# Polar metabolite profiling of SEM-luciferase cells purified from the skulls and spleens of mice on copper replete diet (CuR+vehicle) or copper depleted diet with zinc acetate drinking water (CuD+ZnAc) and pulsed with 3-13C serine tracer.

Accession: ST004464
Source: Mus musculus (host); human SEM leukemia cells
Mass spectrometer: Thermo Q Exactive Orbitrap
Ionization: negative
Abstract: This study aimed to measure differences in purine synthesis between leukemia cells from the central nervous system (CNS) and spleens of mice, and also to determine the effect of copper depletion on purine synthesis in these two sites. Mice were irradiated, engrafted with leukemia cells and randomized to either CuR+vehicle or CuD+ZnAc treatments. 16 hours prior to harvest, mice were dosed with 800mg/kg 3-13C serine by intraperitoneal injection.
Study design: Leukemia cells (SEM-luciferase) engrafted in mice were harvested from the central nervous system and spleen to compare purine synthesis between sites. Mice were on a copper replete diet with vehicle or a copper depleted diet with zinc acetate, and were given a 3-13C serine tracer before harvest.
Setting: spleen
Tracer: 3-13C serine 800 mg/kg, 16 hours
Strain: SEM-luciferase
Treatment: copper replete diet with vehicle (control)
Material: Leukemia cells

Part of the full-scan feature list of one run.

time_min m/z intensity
8.76 152.036 7.2e5
8.76 451.091 5.9e5
8.76 126.003 5.3e5
8.78 573.149 3.2e6
8.78 412.064 2.4e6
8.78 174.965 1.8e6
8.78 265.057 1.5e6
8.78 397.116 1.5e6
8.78 201.022 1.2e6
8.78 161.010 1.1e6
8.78 546.128 9.5e5
8.78 312.173 9.3e5
8.78 108.043 9.1e5
8.78 114.056 7.9e5
8.78 295.068 7.1e5
8.78 307.990 6.9e5
8.78 284.268 4.6e5
8.80 78.959 1.4e6
8.80 261.062 1.3e6
8.80 213.017 9.6e5
8.80 210.983 5.6e5
8.80 86.025 5.4e5
8.82 334.076 2.2e6
8.82 749.185 1.6e6
8.82 550.118 1.4e6
8.82 122.985 1.1e6
8.82 301.066 1.0e6
8.82 152.012 8.9e5
8.82 136.041 8.4e5
8.82 340.205 7.6e5
8.82 116.983 7.1e5
8.82 321.002 7.0e5
8.82 142.981 6.8e5
8.82 131.046 5.9e5
8.82 221.082 5.3e5
8.84 535.028 1.7e6
8.84 218.036 1.4e6
8.84 193.008 4.9e5
8.86 297.154 1.4e6
8.86 217.036 1.1e6
8.86 183.063 4.9e5
8.88 137.041 3.3e6
8.88 117.020 2.5e6
8.88 308.063 2.2e6
8.88 491.129 2.0e6
8.88 114.020 1.7e6
8.88 154.012 1.6e6
8.88 278.999 1.1e6
8.88 275.041 1.0e6
8.88 76.970 9.6e5
8.88 135.945 9.2e5
8.88 157.124 7.8e5
8.88 216.015 7.4e5
8.88 343.092 6.6e5
8.88 91.717 5.9e5
8.88 691.177 4.9e5
8.90 75.009 1.6e6
8.90 718.115 1.5e6
8.90 315.097 1.2e6
8.90 287.050 9.6e5
8.90 130.051 9.1e5
8.90 133.028 7.6e5
8.90 353.054 6.9e5
8.90 817.119 6.0e5
8.90 174.013 5.4e5
8.91 227.961 2.5e6
8.91 159.030 1.4e6
8.91 132.035 1.1e6
8.91 835.138 1.1e6
8.91 205.160 9.4e5
8.91 145.051 5.5e5
8.91 102.020 3.3e5
8.93 80.965 2.1e6
8.93 376.042 1.9e6
8.93 226.084 1.8e6
8.93 628.073 1.2e6
8.93 289.030 1.0e6
8.93 260.072 1.0e6
8.93 428.952 9.2e5
8.93 701.073 9.0e5
8.93 108.004 8.9e5
8.93 306.050 6.6e5
8.93 804.116 6.5e5
8.93 394.053 6.1e5
8.93 175.054 4.3e5
8.95 258.985 1.7e6
8.95 259.985 1.6e6
8.95 197.978 1.3e6
8.95 862.158 1.3e6
8.95 134.035 1.3e6
8.95 401.017 1.2e6
8.95 88.004 1.1e6
8.95 200.986 1.1e6
8.95 331.051 9.6e5
8.95 397.965 8.8e5
8.95 205.529 7.6e5
8.95 105.997 7.1e5
8.95 489.070 4.3e5
8.95 254.079 4.1e5
8.95 76.017 3.5e5
8.97 183.971 1.3e6
8.97 286.051 1.1e6
8.97 326.189 9.7e5
8.97 242.177 9.5e5
8.97 453.090 9.0e5
8.97 252.526 8.6e5
8.97 121.041 6.6e5
8.97 214.084 6.6e5
8.97 335.063 6.1e5
8.97 123.009 4.1e5
8.99 252.022 1.6e6
8.99 461.076 1.4e6
8.99 198.986 1.2e6
8.99 151.994 9.2e5
8.99 205.036 9.0e5
8.99 160.008 8.6e5
8.99 392.053 8.0e5
8.99 228.052 6.0e5
8.99 135.045 5.1e5
8.99 116.072 4.8e5
8.99 169.062 4.5e5
8.99 125.766 4.3e5
8.99 287.042 4.1e5
8.99 115.040 3.8e5
9.01 393.049 2.9e6
9.01 197.057 2.2e6
9.01 226.018 1.2e6
9.01 142.051 9.5e5
9.01 179.046 7.8e5
9.01 530.105 7.5e5
9.01 154.994 6.9e5
9.01 153.067 6.2e5
9.01 100.004 4.4e5
9.01 85.004 4.2e5
9.01 203.020 3.2e5
9.03 558.067 8.1e5
9.03 858.139 6.1e5
9.03 178.495 5.8e5
9.03 154.048 5.1e5
9.03 229.036 3.4e5
9.05 154.004 1.8e6
9.05 369.022 1.2e6
9.05 426.940 7.2e5
9.05 459.066 5.6e5
9.05 193.008 5.6e5
9.05 340.042 5.5e5
9.05 326.027 5.0e5
9.05 275.014 4.6e5
9.05 197.912 3.7e5
9.05 181.014 3.6e5
9.05 472.064 3.5e5
9.07 78.959 2.0e6
9.07 354.074 1.4e6
9.07 386.067 1.3e6
9.07 697.054 1.0e6
9.07 857.065 9.5e5
9.07 168.984 8.1e5
9.07 365.003 5.9e5
9.07 318.060 5.6e5
9.07 527.009 4.8e5
9.07 212.003 4.7e5
9.07 405.069 4.5e5
9.07 198.061 4.3e5
9.07 216.015 3.2e5
9.09 229.012 9.6e5
9.09 566.981 8.8e5
9.09 861.062 6.5e5
9.11 192.988 1.1e6
9.11 336.328 9.3e5
9.11 525.011 7.7e5
9.11 311.063 4.0e5
9.11 260.024 3.8e5
9.11 170.996 3.6e5
9.11 198.064 3.4e5
9.11 162.041 3.1e5
9.12 177.993 3.2e6
9.12 446.035 1.2e6
9.12 385.017 1.1e6
9.12 140.036 7.5e5
9.12 495.081 6.5e5
9.12 546.100 6.2e5
9.12 178.993 5.3e5
9.12 214.985 4.5e5
9.12 171.030 4.0e5
9.12 231.956 3.3e5
9.12 225.065 3.1e5
9.12 209.057 2.9e5
9.12 242.080 2.9e5
9.12 130.088 2.8e5
9.14 267.073 1.5e6
9.14 334.126 8.7e5
9.14 156.031 6.1e5
9.14 374.980 5.3e5
9.14 227.202 4.2e5
9.14 341.027 3.6e5
9.14 96.960 3.3e5
9.14 313.165 3.1e5
9.16 249.062 1.2e6
9.16 259.023 9.0e5
9.16 467.086 3.8e5
